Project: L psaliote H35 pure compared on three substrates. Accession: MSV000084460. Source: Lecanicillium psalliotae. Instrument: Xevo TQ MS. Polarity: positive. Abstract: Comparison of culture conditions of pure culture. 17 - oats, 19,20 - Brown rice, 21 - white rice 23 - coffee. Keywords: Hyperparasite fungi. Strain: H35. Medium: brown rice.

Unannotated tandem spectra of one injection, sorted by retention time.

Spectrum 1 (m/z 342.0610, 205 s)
mass_to_charge = [145.9821, 147.0442, 173.9751, 173.9838, 174.9851, 175.0742, 201.0642, 215.9937, 216.0121, 217.0136, 219.9800, 231.8712, 239.1216, 257.0131, 260.0020, 269.0522, 283.0590, 284.1768, 298.0952, 301.0721, 302.0943, 303.0741, 305.1408, 307.1456, 309.0725, 309.1638, 323.1448, 324.0512, 325.0717, 325.1565, 325.2614, 326.0633, 327.0858, 327.1761, 328.0846];
rel_int = [277, 272, 300, 141, 999, 131, 135, 283, 550, 189, 141, 135, 162, 127, 991, 201, 139, 150, 173, 351, 189, 337, 171, 289, 156, 198, 162, 167, 251, 364, 144, 134, 523, 219, 189];

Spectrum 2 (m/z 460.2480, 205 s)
mass_to_charge = [119.0478, 147.0426, 159.0662, 216.1249, 219.9785, 256.1954, 282.0344, 291.0163, 301.0828, 305.1818, 310.0331, 319.1927, 320.0108, 338.0203, 339.1853, 341.0699, 343.0761, 343.0991, 356.2180, 357.0728, 364.0034, 378.1255, 382.0133, 400.0760, 400.1350, 401.0733, 402.1408, 410.1033, 415.0989, 419.1160, 421.0495, 421.0638, 423.1411, 441.0295, 442.1970, 460.2522];
rel_int = [302, 595, 165, 372, 227, 160, 351, 177, 182, 138, 362, 283, 177, 219, 175, 173, 170, 166, 160, 187, 919, 249, 999, 335, 143, 174, 173, 281, 424, 220, 353, 172, 244, 251, 219, 271];

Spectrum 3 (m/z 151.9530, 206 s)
mass_to_charge = [72.9336, 92.0088, 97.0114, 109.9757, 111.0435, 113.0238, 113.9550, 113.9670, 114.0208, 114.9986, 115.0568, 123.0427, 125.0074, 125.0159, 129.0717, 133.9736, 134.0080, 134.0198, 137.0481];
rel_int = [999, 159, 476, 131, 145, 324, 350, 339, 110, 145, 269, 124, 113, 108, 365, 145, 116, 352, 124];

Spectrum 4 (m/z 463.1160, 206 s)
mass_to_charge = [116.1051, 119.0494, 147.0447, 173.9779, 177.0504, 181.0621, 189.0873, 191.9848, 219.9798, 227.1395, 233.0679, 245.7939, 282.0278, 310.0278, 313.1479, 314.1136, 331.1120, 332.1158, 332.1294, 353.0572, 355.1164, 357.1339, 358.1311, 363.9997, 375.1356, 375.1609, 382.0123, 385.1263, 407.1176, 420.0633, 423.1600, 424.0548, 425.1432, 441.2303, 445.1202, 447.1231];
rel_int = [62, 154, 549, 66, 70, 92, 66, 112, 62, 71, 56, 88, 58, 72, 66, 81, 999, 162, 69, 139, 58, 131, 80, 154, 108, 63, 148, 81, 147, 70, 65, 125, 71, 72, 80, 62];

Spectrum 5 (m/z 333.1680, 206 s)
mass_to_charge = [157.0812, 175.0032, 176.9851, 178.9831, 191.0826, 206.0020, 236.0227, 237.0765, 249.0631, 254.0283, 255.0805, 255.1216, 273.0370, 275.2061, 287.0657, 291.0435, 291.1081, 292.0492, 292.1685, 292.1852, 292.9903, 293.0957, 293.1373, 294.1349, 294.9713, 295.0771, 295.1161, 295.1456, 295.9859, 301.0803, 315.0816, 315.1997, 318.0584, 318.1343, 319.0634, 319.1118];
rel_int = [177, 247, 230, 172, 170, 200, 181, 165, 240, 153, 162, 295, 147, 351, 362, 175, 170, 282, 206, 207, 157, 503, 999, 217, 183, 160, 226, 371, 150, 220, 323, 226, 172, 314, 180, 291];

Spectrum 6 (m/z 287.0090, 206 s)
mass_to_charge = [145.0996, 167.0675, 174.9850, 181.0884, 188.8967, 189.0123, 198.0532, 199.0607, 201.1274, 202.9771, 204.9630, 206.9181, 227.0532, 227.0819, 232.0155, 235.0920, 242.0922, 243.2146, 244.1031, 246.0026, 246.0378, 247.0188, 248.0209, 249.0315, 249.1119, 268.1173, 268.1512, 268.9818, 269.0848, 269.0980, 270.1017, 270.1177, 271.0537, 271.1278, 271.1585, 273.1521];
rel_int = [351, 363, 728, 359, 382, 244, 248, 479, 308, 407, 321, 569, 347, 265, 330, 274, 304, 277, 347, 377, 257, 475, 272, 570, 287, 426, 385, 248, 442, 999, 455, 323, 317, 339, 313, 256];

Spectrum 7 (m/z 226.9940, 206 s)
mass_to_charge = [107.0866, 130.0786, 143.9739, 147.0791, 148.9091, 149.0574, 153.0676, 167.0667, 168.0725, 169.0474, 170.0647, 170.0826, 170.1143, 177.0388, 184.0444, 185.0342, 185.0740, 186.0800, 187.0411, 187.1173, 188.0752, 190.0229, 190.0493, 194.0770, 195.0238, 195.0608, 203.0802, 209.1266, 211.0542, 211.0957, 212.0859, 213.0724];
rel_int = [62, 51, 86, 47, 58, 121, 87, 999, 210, 81, 45, 98, 133, 90, 51, 68, 275, 114, 101, 100, 59, 186, 66, 45, 78, 68, 76, 46, 62, 52, 131, 78];

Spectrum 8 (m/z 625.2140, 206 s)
mass_to_charge = [102.0904, 147.0452, 155.0356, 167.0772, 177.0486, 217.0905, 241.9841, 266.0995, 331.9829, 354.0836, 379.0795, 379.1039, 399.1081, 400.0677, 401.1209, 401.1438, 403.1011, 405.0303, 409.0428, 417.0928, 418.1156, 419.4601, 421.1111, 422.1110, 432.2588, 434.0859, 447.1064, 465.0883, 465.1357, 538.0743, 548.1683, 554.1752, 560.2850, 580.0848, 607.2131, 609.1776];
rel_int = [55, 47, 51, 56, 52, 42, 47, 40, 105, 42, 95, 41, 60, 40, 57, 52, 150, 41, 40, 63, 70, 43, 999, 412, 49, 76, 60, 67, 46, 57, 47, 58, 41, 74, 54, 39];

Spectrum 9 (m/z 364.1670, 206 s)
mass_to_charge = [136.0618, 178.0501, 223.0165, 237.0218, 277.0838, 280.0070, 282.0171, 291.1567, 301.0546, 303.1996, 305.1360, 307.1073, 307.1607, 309.1638, 317.1256, 318.1315, 319.1232, 319.1402, 321.1471, 323.1092, 323.1380, 323.1575, 325.1577, 327.1702, 328.1141, 331.1062, 331.1281, 345.0977, 346.1102, 346.1343, 347.1227, 349.1179, 349.1354, 349.1581, 349.1823, 364.1629];
rel_int = [67, 124, 81, 153, 58, 67, 76, 261, 86, 112, 73, 105, 57, 999, 61, 207, 57, 110, 76, 55, 102, 62, 190, 138, 79, 152, 122, 57, 131, 65, 116, 76, 87, 94, 95, 74];

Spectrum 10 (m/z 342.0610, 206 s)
mass_to_charge = [291.1526, 309.1654, 310.1666, 327.1752];
rel_int = [230, 999, 50, 290];

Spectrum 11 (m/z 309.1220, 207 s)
mass_to_charge = [133.0937, 149.0968, 181.0337, 181.0583, 188.0306, 201.9836, 203.1041, 218.0363, 227.0346, 227.0912, 230.0551, 231.9686, 247.1132, 251.0901, 263.0771, 266.0339, 267.0481, 267.1091, 268.1045, 269.0418, 269.1092, 269.1312, 273.1029, 273.1151, 281.0829, 290.1748, 290.2167, 291.0516, 291.1385, 291.1912, 293.0493, 293.0916, 295.1143, 297.0920, 309.1244];
rel_int = [250, 241, 436, 257, 212, 216, 308, 212, 999, 339, 237, 320, 216, 373, 266, 312, 304, 658, 368, 292, 332, 895, 329, 233, 220, 254, 250, 427, 238, 487, 306, 633, 241, 399, 752];

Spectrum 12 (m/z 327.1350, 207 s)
mass_to_charge = [167.0333, 195.9308, 213.0913, 226.8835, 234.0354, 239.0934, 243.0711, 268.0703, 270.1151, 271.0584, 271.1001, 283.1120, 284.1079, 285.1139, 286.0651, 286.0805, 287.0741, 289.0878, 289.0998, 291.0533, 291.0726, 291.1513, 299.0947, 300.0889, 309.0842, 309.1587, 310.0745, 310.1019, 311.0869, 311.1107, 311.1392, 312.0905, 312.1653, 313.1105];
rel_int = [746, 148, 148, 162, 245, 152, 287, 248, 163, 190, 420, 175, 152, 210, 251, 260, 187, 213, 437, 175, 569, 370, 208, 572, 999, 413, 691, 585, 188, 183, 542, 242, 254, 345];

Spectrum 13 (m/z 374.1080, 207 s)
mass_to_charge = [184.0242, 185.0782, 189.0326, 193.1415, 196.0197, 240.0954, 251.0020, 254.1289, 255.0773, 261.0773, 268.9967, 270.9468, 276.8845, 281.1290, 285.1217, 291.1517, 292.9796, 294.9161, 295.1145, 295.9378, 309.1623, 314.1064, 315.0266, 316.1429, 317.1318, 326.1095, 328.1754, 330.1153, 332.1185, 333.0433, 336.0739, 337.1584, 356.0966, 356.1140, 357.0838, 357.1436];
rel_int = [254, 248, 418, 476, 352, 282, 790, 229, 352, 303, 420, 342, 247, 247, 233, 588, 422, 307, 258, 264, 366, 440, 438, 297, 236, 289, 352, 248, 280, 399, 243, 999, 371, 266, 588, 242];

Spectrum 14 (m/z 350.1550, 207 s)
mass_to_charge = [188.0354, 205.0541, 207.0803, 208.0243, 227.0532, 250.0112, 251.0008, 263.0721, 267.0457, 269.1314, 287.0944, 293.0986, 294.9835, 303.1173, 304.0530, 307.0673, 307.1107, 308.0596, 309.1353, 309.1630, 309.2327, 311.0150, 311.0844, 312.1739, 313.1181, 316.0619, 320.1593, 323.0941, 332.1513, 333.0105, 334.1138, 335.0786, 335.1337, 335.1511, 336.0833, 350.1588];
rel_int = [999, 346, 302, 279, 270, 664, 331, 941, 646, 517, 450, 287, 333, 281, 297, 771, 347, 486, 334, 523, 504, 349, 272, 462, 304, 463, 342, 887, 401, 273, 348, 280, 276, 476, 338, 428];

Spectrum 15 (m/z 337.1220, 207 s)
mass_to_charge = [123.0791, 124.0725, 145.0288, 149.0613, 177.0448, 177.0563, 178.0637, 234.0361, 235.0594, 239.0349, 258.0707, 279.1122, 280.1031, 281.0891, 281.1114, 291.0635, 295.0717, 295.1200, 296.1183, 297.1269, 297.1577, 298.0477, 298.1290, 300.0564, 300.1151, 301.0681, 302.9922, 308.0967, 308.1444, 309.0832, 318.1262, 319.0712, 319.1312, 321.1643, 323.0350, 323.1413];
rel_int = [97, 100, 602, 206, 359, 805, 94, 109, 86, 88, 117, 112, 257, 121, 99, 104, 89, 142, 96, 383, 191, 91, 155, 113, 315, 118, 164, 106, 104, 132, 999, 111, 277, 182, 106, 101];

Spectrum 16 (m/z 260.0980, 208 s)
mass_to_charge = [133.0046, 136.0576, 160.9694, 161.1372, 171.1214, 172.0610, 176.0265, 178.9173, 182.0466, 182.0878, 184.0957, 200.0576, 200.9061, 204.0247, 204.9509, 205.0357, 218.0117, 218.0257, 221.0332, 222.0335, 222.0798, 223.0130, 224.0946, 227.0842, 241.0597, 244.1298, 244.1782, 245.1278, 260.0999];
rel_int = [164, 65, 91, 104, 193, 81, 72, 69, 60, 119, 60, 98, 61, 604, 205, 101, 59, 113, 62, 999, 69, 62, 70, 65, 69, 60, 85, 58, 242];

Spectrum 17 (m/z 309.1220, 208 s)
mass_to_charge = [106.0747, 137.0730, 143.0272, 186.0700, 203.0365, 207.9922, 208.0102, 223.0164, 224.0270, 225.0243, 226.0419, 227.0378, 228.0337, 229.9658, 237.0555, 241.0268, 241.0899, 247.9753, 251.0636, 251.1110, 252.0128, 253.0929, 265.1496, 267.0537, 267.0823, 267.1266, 268.1178, 269.0270, 269.0703, 270.0358, 270.0602, 270.2836, 271.0270, 291.1185, 292.0059, 294.0527];
rel_int = [125, 80, 112, 113, 121, 161, 116, 313, 108, 189, 133, 999, 104, 94, 79, 187, 87, 92, 81, 107, 96, 116, 121, 166, 193, 321, 101, 993, 145, 231, 133, 84, 99, 112, 89, 81];

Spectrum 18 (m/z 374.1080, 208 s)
mass_to_charge = [184.9532, 206.9833, 207.9913, 223.0154, 240.1459, 243.0715, 243.0845, 245.9659, 255.0782, 266.0978, 283.1128, 287.0623, 291.9855, 293.9711, 295.0666, 295.1479, 299.0731, 301.0796, 303.0880, 315.0135, 316.0971, 318.0142, 318.0742, 327.1071, 331.0573, 332.0749, 333.1168, 333.1642, 339.1877, 341.0535, 341.0740, 355.1287, 357.1478, 359.0714, 359.1250, 359.1497];
rel_int = [334, 418, 698, 309, 309, 250, 736, 758, 352, 360, 872, 401, 284, 339, 276, 258, 297, 275, 262, 383, 305, 377, 250, 301, 731, 255, 999, 394, 330, 314, 283, 270, 677, 367, 300, 453];

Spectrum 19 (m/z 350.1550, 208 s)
mass_to_charge = [122.0690, 149.0703, 183.0414, 193.0148, 199.1184, 213.0459, 213.1168, 239.0882, 258.0760, 261.0771, 263.0726, 271.1433, 282.1569, 289.1588, 291.0708, 291.1212, 292.0037, 293.1329, 303.0602, 307.1147, 308.1114, 309.0135, 309.0474, 309.1044, 311.1725, 313.0433, 313.1202, 331.0252, 331.0522, 331.1310, 332.1500, 333.0624, 333.1576, 333.1734, 335.1396, 336.1012];
rel_int = [462, 562, 373, 336, 380, 389, 727, 766, 468, 348, 386, 411, 373, 561, 400, 331, 658, 671, 601, 350, 468, 999, 697, 617, 354, 538, 496, 475, 360, 646, 430, 605, 519, 562, 538, 576];

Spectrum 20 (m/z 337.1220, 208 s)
mass_to_charge = [145.0261, 149.0580, 151.9869, 168.0581, 168.0692, 177.0551, 195.0734, 211.0637, 226.0405, 229.9934, 235.0209, 251.0323, 257.0706, 261.0670, 269.0525, 269.1319, 278.0429, 280.9978, 281.1021, 295.0502, 295.1105, 295.1448, 296.0281, 296.1090, 297.1029, 298.0002, 298.0535, 299.0128, 299.0825, 301.1039, 309.1115, 313.1136, 321.0624, 321.0881, 322.0516, 323.0822];
rel_int = [428, 209, 155, 184, 174, 999, 194, 148, 153, 228, 466, 273, 198, 509, 228, 290, 155, 165, 158, 279, 169, 195, 234, 235, 158, 184, 162, 274, 192, 167, 151, 464, 173, 312, 173, 168];

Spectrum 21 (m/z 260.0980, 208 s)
mass_to_charge = [133.0029, 151.0356, 160.9589, 176.0271, 178.9940, 179.0238, 180.0004, 180.9599, 194.9596, 204.0219, 204.9497, 207.0808, 207.9961, 218.0049, 218.9701, 219.0182, 219.0569, 220.0143, 220.0993, 221.0395, 222.0235, 223.0199, 223.0526, 224.0184, 225.0732, 227.0765, 228.0367, 228.0509, 241.0304, 246.1449, 260.0947];
rel_int = [115, 268, 101, 205, 226, 114, 633, 101, 131, 274, 270, 322, 712, 128, 97, 126, 179, 161, 113, 199, 102, 999, 309, 97, 129, 170, 200, 132, 607, 111, 265];

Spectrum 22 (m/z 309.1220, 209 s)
mass_to_charge = [106.9956, 151.0385, 171.0127, 179.0298, 181.0349, 195.0228, 197.0269, 207.9949, 209.0002, 209.0237, 223.0185, 224.0208, 225.0200, 225.0358, 226.0311, 227.0362, 228.0433, 230.0324, 241.0260, 245.0469, 250.0806, 253.0965, 267.1586, 269.0237, 269.0970, 270.0246, 291.0516, 291.0810, 291.1677];
rel_int = [32, 53, 46, 46, 32, 53, 56, 320, 31, 77, 504, 77, 97, 153, 61, 615, 195, 34, 41, 47, 58, 35, 55, 999, 67, 157, 64, 47, 36];

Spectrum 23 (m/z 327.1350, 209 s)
mass_to_charge = [171.1231, 201.0903, 203.0717, 238.0729, 238.2269, 246.8663, 249.0707, 253.0863, 264.0862, 265.0811, 266.0564, 269.0697, 269.0826, 269.1021, 271.0946, 281.0862, 281.1142, 283.0800, 283.1008, 284.0995, 285.1307, 289.1043, 299.0923, 308.2187, 309.1068, 309.1328, 310.9865, 311.0813, 313.1091, 313.1820, 316.0948, 327.1372];
rel_int = [328, 367, 410, 317, 277, 352, 514, 359, 461, 533, 326, 330, 280, 459, 999, 462, 303, 409, 387, 437, 274, 402, 863, 340, 538, 916, 313, 559, 362, 324, 457, 986];

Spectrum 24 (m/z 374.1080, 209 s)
mass_to_charge = [109.0634, 142.1257, 147.0516, 148.0520, 159.0658, 195.0219, 206.9919, 207.9935, 209.0012, 217.1267, 223.0161, 223.0285, 223.0593, 226.0078, 241.0210, 245.1366, 266.9987, 290.9980, 314.0348, 314.0616, 315.0892, 326.0393, 329.0571, 333.1037, 334.0944, 335.0650, 341.0591, 342.0851, 355.1295, 356.0956, 356.1185, 356.7310, 357.0877, 359.0711, 359.3403, 360.0422];
rel_int = [164, 175, 165, 296, 219, 177, 157, 697, 131, 429, 389, 175, 107, 159, 117, 143, 136, 114, 338, 158, 169, 582, 320, 283, 117, 120, 387, 122, 106, 104, 122, 177, 146, 999, 114, 352];

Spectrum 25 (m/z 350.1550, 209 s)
mass_to_charge = [109.1053, 122.0613, 122.0721, 139.0990, 141.0107, 148.0747, 177.0976, 187.1188, 193.9725, 198.9620, 207.0277, 233.0201, 241.0262, 242.0811, 249.0357, 271.1463, 285.1909, 287.0941, 291.0487, 291.1100, 292.1215, 303.1157, 307.1054, 309.0931, 310.0346, 312.3214, 313.0888, 333.0461, 333.0885, 333.1629, 333.1813, 335.1438];
rel_int = [247, 234, 999, 688, 250, 225, 215, 377, 349, 234, 231, 238, 238, 225, 254, 368, 333, 222, 494, 485, 232, 388, 380, 360, 217, 209, 444, 257, 249, 497, 364, 492];

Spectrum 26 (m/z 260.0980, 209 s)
mass_to_charge = [133.0000, 136.0636, 137.9699, 145.0651, 148.9885, 151.0318, 159.1280, 174.0638, 176.9648, 176.9869, 179.9937, 180.9792, 193.0487, 200.0444, 201.0479, 204.9523, 207.9949, 213.0638, 215.0993, 218.0196, 219.0239, 219.0653, 219.9834, 220.0173, 221.0518, 221.0787, 223.0196, 228.0421, 229.0741, 235.0272, 241.0759, 243.0310, 246.0358, 246.0528, 247.0487, 260.0946];
rel_int = [280, 269, 284, 247, 182, 215, 158, 124, 268, 266, 110, 160, 121, 554, 295, 156, 134, 370, 117, 334, 330, 151, 200, 159, 115, 153, 312, 999, 113, 111, 169, 141, 299, 807, 138, 335];

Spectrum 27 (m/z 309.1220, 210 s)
mass_to_charge = [136.0728, 137.0637, 207.9941, 209.0324, 223.0185, 223.0529, 224.0146, 224.9939, 227.0349, 227.0529, 250.9580, 258.0764, 265.0861, 265.1394, 267.0652, 267.0839, 267.1164, 268.0586, 269.0255, 269.0497, 269.0873, 270.0305, 270.0713, 271.0757, 271.1099, 279.1000, 290.2201, 291.0379, 291.0579, 291.1579, 292.0629, 292.1882, 293.0450, 294.0672];
rel_int = [593, 306, 238, 334, 907, 153, 283, 346, 817, 234, 172, 188, 371, 186, 352, 362, 189, 217, 999, 158, 327, 198, 172, 152, 301, 179, 172, 365, 309, 208, 161, 218, 289, 301];

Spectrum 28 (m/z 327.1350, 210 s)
mass_to_charge = [126.0906, 147.0407, 159.1150, 191.0728, 195.9235, 202.9797, 203.0461, 205.0489, 227.0387, 241.0547, 245.8749, 246.8678, 252.0625, 252.1936, 265.0766, 277.0910, 283.0957, 284.0778, 284.0968, 285.1053, 285.1276, 285.1661, 289.9752, 295.0953, 298.0746, 299.0897, 299.1298, 308.1514, 309.1115, 310.1101, 315.0674, 315.0873];
rel_int = [535, 577, 630, 471, 567, 867, 520, 581, 637, 467, 688, 548, 465, 561, 465, 438, 752, 999, 485, 473, 735, 592, 478, 490, 637, 693, 548, 452, 658, 554, 486, 899];

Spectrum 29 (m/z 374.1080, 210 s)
mass_to_charge = [100.0773, 119.0750, 124.1177, 134.1049, 142.1265, 145.0614, 147.0434, 162.0665, 167.0721, 178.0692, 203.0558, 217.0863, 227.0832, 267.0017, 292.0192, 311.1128, 317.0753, 319.0778, 326.0388, 333.0990, 333.1592, 334.0967, 335.1048, 335.1444, 336.0467, 337.0630, 341.0601, 355.0514, 355.0685, 355.1238, 356.0569, 357.1068, 357.1278, 358.1145, 359.0702, 359.0864];
rel_int = [386, 556, 350, 324, 399, 304, 999, 304, 397, 443, 350, 350, 678, 407, 802, 438, 470, 453, 587, 482, 347, 337, 339, 374, 386, 597, 663, 523, 929, 362, 649, 609, 523, 427, 734, 512];

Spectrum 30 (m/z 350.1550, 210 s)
mass_to_charge = [119.0485, 122.0714, 130.0697, 136.0558, 139.1030, 147.0448, 163.0362, 168.0929, 187.1159, 207.0235, 238.8826, 263.0681, 287.0402, 291.0951, 304.1039, 305.0786, 308.0561, 309.1606, 310.0454, 311.0627, 313.0751, 313.0991, 315.9466, 331.1144, 331.1962, 332.1471, 333.0677, 333.1641, 334.2061, 335.0586];
rel_int = [147, 706, 112, 142, 213, 999, 509, 155, 257, 203, 117, 179, 236, 148, 183, 178, 120, 168, 208, 309, 200, 107, 123, 185, 134, 127, 185, 331, 184, 249];

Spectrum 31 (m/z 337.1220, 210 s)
mass_to_charge = [117.0352, 145.0308, 146.0321, 154.0614, 167.0723, 170.0808, 173.9773, 177.0546, 180.0838, 182.0966, 187.0626, 210.0906, 233.0580, 235.0449, 237.9851, 246.0626, 255.0697, 263.1109, 276.1065, 277.9665, 279.0366, 280.9843, 291.0641, 293.0776, 293.1207, 295.0635, 295.1181, 296.0523, 301.1463, 318.2102, 319.1132, 319.1484, 321.0998, 321.1842, 322.1387, 323.1407];
rel_int = [97, 347, 143, 104, 216, 157, 99, 999, 166, 201, 123, 122, 92, 123, 128, 137, 156, 97, 160, 237, 137, 128, 102, 99, 105, 113, 102, 93, 93, 186, 357, 204, 180, 131, 117, 109];

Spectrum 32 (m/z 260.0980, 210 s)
mass_to_charge = [119.0503, 133.0025, 162.8356, 169.0488, 174.9697, 175.0348, 175.0603, 175.1092, 176.9864, 178.9776, 179.0243, 189.0354, 191.0301, 191.9858, 197.0408, 203.1037, 204.9532, 205.0475, 215.0871, 216.0897, 218.0088, 219.0120, 219.0241, 219.0605, 221.0389, 229.0470, 235.0174, 235.0646, 241.0736, 243.0660, 244.0716, 246.0544, 260.0960];
rel_int = [200, 697, 435, 183, 462, 184, 183, 203, 862, 999, 260, 269, 245, 180, 224, 317, 224, 269, 224, 238, 567, 378, 442, 317, 509, 221, 454, 610, 402, 276, 348, 383, 997];

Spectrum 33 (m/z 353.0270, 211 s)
mass_to_charge = [58.9655, 126.8443, 142.1763, 147.0456, 163.0278, 163.0365, 182.9735, 189.0140, 198.0161, 207.0311, 243.2514, 249.0705, 254.8671, 273.0520, 294.0633, 295.0766, 296.1006, 307.1060, 309.0683, 309.1108, 313.0705, 315.0770, 335.1016, 335.1467, 336.0640, 337.1055];
rel_int = [499, 277, 265, 999, 265, 376, 501, 468, 351, 701, 570, 280, 471, 305, 291, 258, 271, 345, 308, 254, 326, 326, 255, 299, 287, 293];

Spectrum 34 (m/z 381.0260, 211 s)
mass_to_charge = [91.0555, 119.0483, 120.0541, 145.0260, 147.0448, 148.0463, 163.0303, 165.0610, 177.0543, 189.0181, 191.0285, 192.0340, 193.0405, 207.0224, 234.1877, 235.0188, 236.0203, 253.0299, 300.8654, 311.0472, 324.0619, 335.0798, 337.0659, 341.0461, 350.0356, 353.0605, 365.0988, 365.1727, 367.0663];
rel_int = [77, 238, 31, 64, 999, 79, 34, 43, 57, 79, 255, 33, 40, 42, 47, 715, 111, 37, 36, 31, 34, 39, 62, 35, 214, 32, 33, 34, 39];

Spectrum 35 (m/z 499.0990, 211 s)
mass_to_charge = [119.0509, 145.0271, 146.0407, 147.0436, 147.1947, 177.0553, 198.1489, 207.0653, 292.0588, 307.0479, 309.0678, 319.0776, 325.0858, 343.0952, 344.0967, 353.0594, 353.2971, 354.0541, 354.0735, 355.0648, 357.0680, 371.0701, 372.0691, 383.0763, 384.0661, 412.9789, 413.0817, 417.2286, 427.0509, 438.1311, 443.0925, 445.2484, 459.1660, 460.1241, 460.1592, 472.1620];
rel_int = [94, 117, 53, 667, 44, 138, 69, 44, 42, 62, 288, 43, 87, 109, 47, 999, 41, 200, 82, 42, 45, 142, 59, 89, 98, 60, 148, 56, 50, 41, 148, 41, 63, 66, 47, 48];

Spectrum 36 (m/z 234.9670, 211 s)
mass_to_charge = [55.0218, 133.0746, 152.9032, 153.0494, 163.0739, 178.0480, 179.0689, 193.0026, 193.0276, 193.0432, 193.0772, 193.9325, 194.0098, 194.9541, 195.0202, 195.0327, 195.9256, 195.9350, 197.0416, 197.9400, 200.0615, 203.9804, 203.9949, 209.0870, 211.0120, 215.0869, 217.0854, 218.0470, 219.0457, 219.1279, 221.0398];
rel_int = [390, 225, 138, 272, 171, 303, 215, 180, 186, 153, 180, 150, 238, 195, 508, 199, 299, 999, 353, 187, 120, 344, 250, 135, 123, 132, 132, 118, 129, 228, 279];

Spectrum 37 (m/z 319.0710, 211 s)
mass_to_charge = [148.0165, 158.1100, 177.0362, 178.0512, 190.0532, 193.0483, 202.9832, 203.0650, 211.0394, 216.9586, 221.9638, 228.0480, 232.9541, 233.0076, 236.0231, 237.0278, 237.0430, 237.9915, 238.0079, 239.0073, 239.0823, 255.1044, 259.0518, 262.0037, 277.0773, 278.0545, 279.0904, 280.0284, 281.0638, 281.0909, 281.1218, 282.0570, 302.1688, 304.0672, 305.0739, 305.1399];
rel_int = [209, 138, 289, 233, 180, 255, 128, 150, 144, 300, 221, 209, 168, 160, 170, 306, 169, 355, 999, 178, 250, 144, 243, 152, 298, 269, 440, 166, 182, 199, 130, 201, 148, 138, 129, 142];

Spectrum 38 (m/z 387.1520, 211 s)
mass_to_charge = [167.0738, 167.1495, 189.1022, 191.0699, 216.0856, 239.0811, 248.0511, 289.0634, 298.0807, 299.0441, 299.0557, 299.1062, 325.0884, 330.0536, 331.0718, 343.0880, 345.0630, 345.0943, 345.7012, 347.0056, 347.0322, 349.0881, 349.1251, 349.1618, 350.0887, 353.0718, 356.0537, 358.0395, 359.2016, 367.1237, 367.1402, 369.1007, 369.1667, 371.1140, 371.1476, 373.1252];
rel_int = [208, 76, 96, 97, 164, 85, 88, 94, 107, 78, 167, 88, 75, 93, 76, 75, 92, 150, 122, 71, 127, 112, 999, 75, 74, 125, 75, 145, 172, 95, 140, 289, 120, 125, 117, 77];

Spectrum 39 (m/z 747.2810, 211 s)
mass_to_charge = [119.0559, 145.0278, 147.0480, 175.0514, 177.0546, 207.0671, 207.0756, 269.8877, 276.0433, 284.0659, 292.0024, 299.0399, 317.1019, 327.0540, 329.2021, 331.0612, 333.0620, 361.0968, 363.0663, 379.0942, 379.1125, 393.0690, 401.0272, 409.1098, 410.1153, 425.0610, 425.0849, 451.9647, 453.0264, 496.5667, 543.1378, 543.1622, 661.0052, 681.2977, 701.1022, 707.0656];
rel_int = [112, 104, 145, 92, 249, 165, 74, 80, 95, 82, 299, 142, 69, 85, 112, 91, 70, 92, 71, 151, 85, 129, 66, 999, 332, 78, 66, 82, 77, 65, 387, 114, 103, 69, 81, 218];

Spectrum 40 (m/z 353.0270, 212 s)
mass_to_charge = [118.0875, 144.0458, 177.0525, 193.0495, 224.0868, 233.0077, 233.0193, 242.0617, 244.0447, 262.0570, 272.8785, 282.0641, 282.1654, 283.1767, 289.0696, 293.0849, 297.1168, 302.0664, 307.1077, 308.1042, 309.0891, 310.0893, 313.0819, 321.0392, 322.0408, 335.0598, 335.0864, 337.0745, 337.1058];
rel_int = [96, 111, 113, 99, 119, 147, 397, 110, 108, 209, 135, 126, 108, 153, 260, 229, 195, 101, 999, 151, 150, 109, 180, 92, 137, 120, 170, 118, 110];
